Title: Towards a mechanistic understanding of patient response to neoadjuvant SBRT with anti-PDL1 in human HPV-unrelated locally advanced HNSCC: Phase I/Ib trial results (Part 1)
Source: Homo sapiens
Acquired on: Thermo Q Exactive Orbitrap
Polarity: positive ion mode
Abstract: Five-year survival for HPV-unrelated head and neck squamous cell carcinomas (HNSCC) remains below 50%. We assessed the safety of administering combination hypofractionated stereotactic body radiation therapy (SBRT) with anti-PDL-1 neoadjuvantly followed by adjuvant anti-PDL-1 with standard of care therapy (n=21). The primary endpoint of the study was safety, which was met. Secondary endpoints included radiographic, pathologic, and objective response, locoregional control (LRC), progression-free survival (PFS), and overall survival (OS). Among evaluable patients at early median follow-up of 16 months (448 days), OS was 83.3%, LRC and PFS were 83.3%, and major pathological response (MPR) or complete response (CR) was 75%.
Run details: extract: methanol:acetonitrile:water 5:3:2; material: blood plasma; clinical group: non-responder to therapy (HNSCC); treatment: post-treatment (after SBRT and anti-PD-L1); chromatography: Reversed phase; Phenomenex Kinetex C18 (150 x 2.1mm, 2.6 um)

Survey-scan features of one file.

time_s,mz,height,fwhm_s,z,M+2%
251,196.154,4.7e4,39,-,-
251,188.128,3.8e4,4,-,-
251,99.014,1.1e5,7,-,-
251,75.101,4.8e4,9,-,-
251,154.050,3.8e4,8,-,-
251,173.956,3.4e4,4,-,-
251,112.520,5.7e4,6,-,-
252,140.082,3.0e4,5,-,-
252,152.036,4.9e4,14,-,-
252,166.097,3.2e4,3,-,-
252,242.982,2.0e5,33,-,-
252,185.023,1.4e5,30,-,-
252,162.998,1.3e5,25,-,-
252,156.042,6.5e4,11,-,-
252,169.046,5.4e4,29,-,-
252,113.108,5.2e4,31,-,-
252,174.034,4.5e4,50,-,-
252,658.224,4.3e4,3,-,-
252,128.082,3.8e4,7,-,-
252,312.943,3.5e4,2,-,-
252,539.145,3.4e4,3,-,-
252,83.040,3.4e4,2,-,-
252,150.027,3.1e4,3,-,-
252,95.061,3.1e4,4,-,-
253,129.055,2.2e5,28,-,-
253,85.048,4.7e4,7,-,-
253,109.076,4.1e4,13,-,-
253,167.081,3.6e4,9,-,-
254,105.111,6.9e4,10,-,-
254,174.076,3.8e4,3,-,-
254,125.964,3.4e4,7,-,-
254,200.092,3.1e4,8,-,-
255,381.986,2.9e4,4,-,-
255,87.005,3.6e4,10,-,-
255,228.232,2.7e4,3,-,-
255,207.033,2.6e4,3,-,-
255,98.014,5.5e4,20,-,-
257,521.118,3.8e4,8,-,-
257,247.096,2.6e4,3,-,-
257,214.107,2.5e4,3,-,-
257,521.137,4.0e4,14,-,-
257,612.160,3.9e4,23,-,-
257,201.972,3.9e4,17,-,-
257,195.102,2.9e4,8,-,-
257,115.070,2.7e4,3,-,-
257,268.978,2.5e4,2,-,-
257,99.014,8.9e4,5,-,-
257,181.072,3.5e4,24,-,-
258,75.101,3.8e4,29,-,-
258,115.087,2.5e4,5,-,-
258,429.088,3.2e4,8,-,-
258,142.962,3.0e4,4,-,-
260,129.055,1.8e5,4,-,-
260,539.145,3.1e4,20,-,-
260,297.242,2.9e4,3,-,-
260,115.095,2.7e4,5,-,-
260,127.058,2.7e4,3,-,-
260,111.541,3.8e4,4,-,-
260,216.018,3.0e4,6,-,-
260,667.176,2.6e4,6,-,-
260,156.077,3.6e4,9,-,-
260,658.224,2.6e4,3,-,-
261,152.036,3.0e4,7,-,-
261,174.076,3.0e4,4,-,-
262,166.050,2.7e4,2,-,-
263,99.014,7.6e4,11,-,-
263,293.098,3.2e4,11,-,-
263,91.028,3.5e4,11,-,-
263,140.071,9.7e4,9,-,-
263,100.113,4.8e4,22,-,-
263,216.018,3.9e4,8,-,-
263,145.040,3.4e4,8,-,-
263,141.051,3.2e4,8,-,-
263,198.112,3.0e4,3,-,-
263,121.966,2.8e4,5,-,-
264,150.091,3.3e4,8,-,-
264,129.055,2.4e5,3,-,-
264,85.048,3.9e4,3,-,-
264,171.065,3.6e4,3,-,-
264,185.081,3.2e4,7,-,-
264,115.087,3.0e4,3,-,-
265,182.058,3.1e4,4,-,-
265,116.043,3.1e4,4,-,-
265,228.232,3.1e4,12,-,-
265,156.077,3.0e4,5,-,-
265,186.112,2.9e4,9,-,-
266,129.055,2.0e5,5,-,-
266,447.099,3.6e4,25,-,-
266,374.098,2.8e4,3,-,-
266,191.956,2.7e4,4,-,-
266,197.117,2.6e4,4,-,-
267,140.070,8.0e4,6,-,-
267,331.284,3.0e4,7,-,-
267,152.036,3.2e4,7,-,-
267,140.962,2.7e4,3,-,-
267,195.102,2.7e4,7,-,-
268,109.065,2.5e4,4,-,-
268,115.095,3.0e4,5,-,-
268,108.056,2.3e4,4,-,-
269,176.030,3.3e4,8,-,-
269,121.966,2.5e4,4,-,-
269,119.082,2.4e4,3,-,-
270,133.975,3.6e4,21,-,-
270,87.005,4.0e4,33,-,-
270,115.070,3.2e4,3,-,-
270,667.176,2.7e4,7,-,-
271,110.522,9.3e4,11,-,-
271,108.518,2.9e4,4,-,-
271,297.242,3.0e4,3,-,-
271,207.033,2.7e4,4,-,-
271,133.101,2.6e4,11,-,-
272,107.086,2.7e4,4,-,-
273,209.153,3.3e4,18,-,-
273,103.087,3.2e4,10,-,-
273,91.028,2.9e4,9,-,-
273,140.034,2.6e4,4,-,-
273,159.102,2.6e4,4,-,-
273,171.076,2.4e4,4,-,-
273,357.066,2.3e4,3,-,-
273,155.993,4.5e4,8,-,-
273,129.979,3.8e4,38,-,-
273,406.138,3.8e4,3,-,-
273,235.133,2.8e4,4,-,-
273,268.978,2.8e4,10,-,-
273,174.076,2.8e4,7,-,-
274,212.092,3.0e4,6,-,-
275,109.076,3.6e4,31,-,-
275,85.048,3.6e4,15,-,-
275,128.082,3.3e4,38,-,-
275,463.147,2.9e4,15,-,-
275,111.064,2.6e4,8,-,-
276,129.055,2.5e5,6,-,-
276,155.994,5.2e4,10,-,-
276,179.092,2.9e4,3,-,-
276,201.972,2.9e4,8,-,-
276,144.048,2.8e4,6,-,-
276,112.062,2.6e4,5,-,-
276,208.097,2.8e4,5,-,-
276,113.108,3.3e4,4,-,-
276,188.092,3.1e4,23,-,-
276,115.095,3.0e4,6,-,-
276,150.055,3.0e4,8,-,-
277,165.055,2.7e4,4,-,-
277,227.164,2.8e4,10,-,-
277,151.087,2.6e4,5,-,-
278,140.071,9.8e4,21,-,-
278,94.066,3.1e4,9,-,-
278,121.966,3.0e4,13,-,-
278,182.117,2.5e4,6,-,-
278,129.055,2.8e5,6,-,-
278,150.091,3.5e4,20,-,-
278,132.989,3.4e4,16,-,-
278,176.030,3.0e4,3,-,-
278,97.969,3.0e4,6,-,-
278,89.072,2.9e4,14,-,-
278,125.023,2.6e4,12,-,-
279,220.953,2.5e4,4,-,-
280,91.028,3.3e4,8,-,-
280,157.050,3.1e4,8,-,-
280,126.046,3.0e4,17,-,-
280,152.082,2.8e4,6,-,-
280,125.043,2.8e4,9,-,-
281,127.058,3.2e4,24,-,-
281,103.087,3.0e4,6,-,-
281,131.061,2.8e4,7,-,-
281,214.107,2.6e4,4,-,-
281,164.107,2.5e4,2,-,-
281,205.107,2.3e4,5,-,-
281,163.965,3.2e4,12,-,-
281,197.117,2.6e4,4,-,-
282,113.096,3.2e4,19,-,-
282,207.033,2.9e4,3,-,-
282,150.055,2.7e4,11,-,-
282,197.992,3.1e4,11,-,-
282,75.045,3.1e4,23,-,-
282,235.133,3.0e4,2,-,-
282,293.097,2.6e4,8,-,-
282,168.055,2.5e4,3,-,-
282,114.967,2.3e4,4,-,-
283,88.113,2.7e4,10,-,-
283,201.972,2.6e4,3,-,-
283,208.097,2.6e4,4,-,-
284,129.055,2.3e5,2,-,-
284,521.117,3.4e4,29,-,-
284,89.072,3.3e4,18,-,-
284,411.093,3.0e4,9,-,-
284,406.138,2.8e4,9,-,-
284,169.046,2.6e4,6,-,-
284,172.169,2.5e4,5,-,-
285,129.055,2.5e5,6,-,-
285,156.042,6.8e4,21,-,-
285,357.066,3.4e4,17,-,-
285,202.029,3.2e4,3,-,-
285,107.086,3.2e4,18,-,-
286,108.518,3.0e4,2,-,-
287,163.940,2.2e4,3,-,-
288,156.077,2.8e4,5,-,-
288,118.065,2.7e4,3,-,-
288,159.963,2.3e4,2,-,-
289,182.058,3.1e4,19,-,-
